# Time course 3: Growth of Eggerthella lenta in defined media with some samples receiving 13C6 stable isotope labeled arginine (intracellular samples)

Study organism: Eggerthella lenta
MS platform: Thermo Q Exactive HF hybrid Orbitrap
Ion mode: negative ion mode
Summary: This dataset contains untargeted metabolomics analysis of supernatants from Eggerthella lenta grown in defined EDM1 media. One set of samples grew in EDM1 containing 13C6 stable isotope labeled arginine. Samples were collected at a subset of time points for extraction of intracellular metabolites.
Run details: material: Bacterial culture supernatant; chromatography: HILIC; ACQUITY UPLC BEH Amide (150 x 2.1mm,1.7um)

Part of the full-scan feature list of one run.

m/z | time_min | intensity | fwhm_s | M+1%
219.846 | 1.13 | 7.6e4 | 8 | -
100.961 | 1.13 | 6.7e4 | 4 | -
214.099 | 1.13 | 6.7e4 | 2 | -
241.912 | 1.13 | 4.3e4 | 11 | -
265.878 | 1.13 | 4.2e4 | 7 | -
261.893 | 1.13 | 4.2e4 | 8 | -
75.009 | 1.13 | 4.1e4 | 16 | -
291.200 | 1.13 | 3.8e4 | 3 | -
165.906 | 1.13 | 3.4e4 | 3 | -
159.086 | 1.13 | 2.9e4 | 7 | -
294.897 | 1.13 | 2.8e4 | 8 | -
333.839 | 1.13 | 2.6e4 | 4 | -
127.870 | 1.13 | 2.5e4 | 9 | -
80.975 | 1.13 | 2.5e4 | 12 | -
112.040 | 1.13 | 2.0e4 | 12 | -
165.056 | 1.13 | 1.9e4 | 8 | -
78.986 | 1.13 | 1.8e4 | 8 | -
267.875 | 1.13 | 1.8e4 | 7 | -
209.834 | 1.13 | 1.7e4 | 6 | -
212.056 | 1.13 | 1.5e4 | 6 | -
112.004 | 1.13 | 1.5e4 | 8 | -
197.963 | 1.13 | 1.3e4 | 6 | -
205.840 | 1.14 | 7.1e4 | 7 | -
198.851 | 1.14 | 5.0e4 | 5 | -
90.988 | 1.14 | 4.7e4 | 8 | -
171.832 | 1.14 | 4.2e4 | 5 | -
225.870 | 1.14 | 2.9e4 | 3 | -
187.098 | 1.14 | 2.7e4 | 5 | -
146.046 | 1.14 | 2.1e4 | 9 | -
325.862 | 1.14 | 1.7e4 | 9 | -
119.025 | 1.14 | 1.6e4 | 10 | -
171.078 | 1.14 | 1.3e4 | 9 | -
259.816 | 1.15 | 8.0e4 | 8 | -
197.808 | 1.15 | 7.6e4 | 4 | -
195.811 | 1.15 | 7.1e4 | 4 | -
282.841 | 1.15 | 6.1e4 | 9 | -
222.830 | 1.15 | 6.0e4 | 6 | -
224.827 | 1.15 | 5.6e4 | 6 | -
207.837 | 1.15 | 5.5e4 | 7 | -
218.877 | 1.15 | 4.8e4 | 8 | -
284.838 | 1.15 | 4.2e4 | 9 | -
199.805 | 1.15 | 4.2e4 | 4 | -
200.093 | 1.15 | 1.5e4 | 8 | -
228.070 | 1.17 | 4.7e4 | 18 | -
213.884 | 1.17 | 4.3e4 | 17 | -
123.009 | 1.17 | 4.3e4 | 13 | -
88.004 | 1.17 | 4.0e4 | 16 | -
131.071 | 1.17 | 3.1e4 | 11 | -
214.940 | 1.17 | 2.9e4 | 4 | -
110.025 | 1.17 | 1.7e4 | 32 | -
161.046 | 1.17 | 1.7e4 | 30 | -
178.051 | 1.17 | 1.5e4 | 10 | -
220.873 | 1.17 | 1.4e4 | 4 | -
214.145 | 1.18 | 7.6e4 | 4 | -
143.865 | 1.18 | 6.0e4 | 42 | -
134.047 | 1.18 | 5.7e4 | 71 | -
110.976 | 1.18 | 2.9e4 | 11 | -
309.860 | 1.18 | 2.9e4 | 10 | -
114.020 | 1.18 | 2.4e4 | 19 | -
96.009 | 1.18 | 2.3e4 | 14 | -
372.840 | 1.18 | 2.2e4 | 5 | -
156.030 | 1.18 | 1.4e4 | 10 | -
501.782 | 1.18 | 1.2e4 | 7 | -
149.913 | 1.19 | 3.3e4 | 8 | -
124.891 | 1.19 | 3.1e4 | 8 | -
143.939 | 1.19 | 3.0e4 | 13 | -
237.887 | 1.19 | 2.5e4 | 6 | -
265.912 | 1.19 | 2.3e4 | 7 | -
314.818 | 1.19 | 2.0e4 | 5 | -
203.104 | 1.19 | 1.9e4 | 49 | -
356.829 | 1.19 | 1.9e4 | 47 | -
136.894 | 1.19 | 1.8e4 | 7 | -
499.782 | 1.19 | 1.5e4 | 8 | -
216.817 | 1.19 | 1.3e4 | 5 | -
187.947 | 1.19 | 1.1e4 | 9 | -
123.902 | 1.20 | 7.0e4 | 11 | -
187.929 | 1.20 | 6.7e4 | 13 | -
136.910 | 1.20 | 6.5e4 | 8 | -
190.975 | 1.20 | 4.3e4 | 7 | -
370.839 | 1.20 | 3.6e4 | 8 | -
188.862 | 1.20 | 3.1e4 | 7 | -
193.911 | 1.20 | 2.8e4 | 7 | -
166.892 | 1.20 | 2.4e4 | 7 | -
493.820 | 1.20 | 2.2e4 | 9 | -
249.892 | 1.20 | 2.0e4 | 5 | -
91.000 | 1.20 | 1.6e4 | 7 | -
276.018 | 1.20 | 1.6e4 | 7 | -
113.024 | 1.20 | 1.6e4 | 34 | -
187.857 | 1.20 | 1.5e4 | 7 | -
173.082 | 1.20 | 1.5e4 | 7 | -
364.862 | 1.20 | 1.4e4 | 40 | -
224.916 | 1.20 | 1.3e4 | 9 | -
91.939 | 1.20 | 1.2e4 | 6 | -
201.933 | 1.20 | 1.2e4 | 6 | -
358.827 | 1.20 | 9.7e3 | 4 | -
213.917 | 1.21 | 5.8e4 | 8 | -
174.956 | 1.21 | 5.4e4 | 8 | -
60.475 | 1.21 | 4.2e4 | 8 | -
163.914 | 1.21 | 4.0e4 | 10 | -
185.082 | 1.21 | 3.6e4 | 3 | -
